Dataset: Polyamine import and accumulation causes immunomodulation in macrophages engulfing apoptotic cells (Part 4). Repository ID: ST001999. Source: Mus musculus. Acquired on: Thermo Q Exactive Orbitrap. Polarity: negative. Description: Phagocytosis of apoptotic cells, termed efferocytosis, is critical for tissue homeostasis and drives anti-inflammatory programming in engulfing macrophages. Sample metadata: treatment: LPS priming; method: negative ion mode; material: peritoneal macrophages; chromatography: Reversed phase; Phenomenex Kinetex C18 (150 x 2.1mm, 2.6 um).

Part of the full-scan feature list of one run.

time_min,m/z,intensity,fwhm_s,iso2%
1.92,367.215,2.9e4,3,-
1.92,788.973,1.9e4,1,-
1.92,483.173,1.7e4,2,-
1.92,144.110,1.1e5,1,-
1.92,679.407,7.0e4,1,-
1.92,665.391,6.1e4,2,-
1.92,421.202,5.3e4,2,-
1.92,84.800,4.1e4,2,-
1.92,370.182,2.5e4,1,-
1.92,271.191,2.5e4,1,-
1.92,355.195,1.7e4,2,-
1.93,307.194,1.5e5,2,-
1.93,337.205,1.3e5,2,-
1.93,367.231,5.4e4,3,-
1.93,599.320,4.9e4,2,-
1.93,290.197,4.7e4,1,-
1.93,369.020,4.1e4,9,-
1.93,439.125,4.0e4,3,-
1.93,276.181,2.8e4,1,-
1.93,383.174,2.4e4,9,-
1.93,417.267,1.5e4,9,-
1.93,353.215,1.6e5,3,-
1.93,225.124,8.7e4,1,-
1.93,270.207,4.9e4,3,-
1.93,125.899,4.5e4,3,-
1.93,155.106,3.3e4,3,-
1.93,371.138,2.9e4,11,-
1.93,367.160,2.1e4,10,-
1.93,568.361,2.0e4,6,-
1.93,582.377,2.0e4,6,-
1.93,455.268,1.6e4,4,-
1.93,444.142,1.5e4,8,-
1.93,229.180,1.2e4,4,-
1.93,357.246,1.1e4,6,-
1.94,473.282,7.5e4,2,-
1.94,381.231,6.3e4,2,-
1.94,153.991,4.0e4,11,-
1.94,381.246,3.8e4,2,-
1.94,366.165,3.2e4,12,-
1.94,838.559,1.7e4,6,-
1.94,287.081,1.3e4,2,-
1.95,211.094,1.2e5,3,-
1.95,225.110,7.6e4,2,-
1.95,351.219,6.5e4,2,-
1.95,321.210,5.9e4,2,-
1.95,425.257,2.8e4,2,-
1.95,152.034,2.8e4,3,-
1.95,846.620,2.8e4,7,-
1.95,497.167,2.1e4,6,-
1.95,760.513,1.4e4,6,-
1.95,453.270,1.3e5,14,-
1.95,788.544,9.6e4,9,-
1.95,818.591,6.9e4,9,-
1.95,804.576,5.9e4,8,-
1.95,429.179,5.8e4,10,-
1.95,473.402,5.3e4,2,-
1.95,436.283,5.0e4,4,-
1.95,357.122,4.1e4,9,-
1.95,443.195,3.7e4,10,-
1.95,844.607,3.5e4,7,-
1.95,940.462,3.4e4,2,-
1.95,903.463,3.1e4,2,-
1.95,830.591,2.7e4,8,-
1.95,578.346,2.6e4,3,-
1.95,564.330,2.5e4,3,-
1.95,832.607,2.3e4,8,-
1.95,469.283,2.2e4,5,-
1.95,221.103,2.2e4,12,-
1.95,194.973,1.9e4,7,-
1.95,159.102,1.7e4,2,-
1.95,449.312,1.5e4,2,-
1.95,73.011,1.3e4,2,-
1.95,329.288,1.2e4,7,-
1.95,180.972,1.2e4,4,-
1.96,395.246,3.8e4,2,-
1.96,489.277,3.1e4,2,-
1.96,126.994,2.1e4,2,-
1.96,439.273,1.9e4,2,-
1.96,786.529,1.1e4,6,-
1.96,839.562,1.1e4,5,-
1.97,365.163,1.6e5,12,-
1.97,107.037,4.9e4,22,-
1.97,213.149,4.3e4,3,-
1.97,407.265,3.4e4,16,-
1.97,294.982,2.1e4,2,-
1.97,197.013,1.4e4,2,-
1.97,126.066,1.4e4,12,-
1.97,463.264,1.4e4,3,-
1.97,405.304,1.3e4,7,-
1.97,421.262,9.8e3,4,-
1.99,405.267,4.2e4,2,-
1.99,411.169,4.0e4,12,-
1.99,519.390,2.7e4,12,-
1.99,403.288,2.5e4,14,-
1.99,810.528,2.4e4,7,-
1.99,389.274,1.9e4,11,-
1.99,462.298,1.2e4,3,-
1.99,92.926,9.6e3,4,-
2.00,305.197,1.1e5,13,-
2.00,454.273,3.3e4,14,-
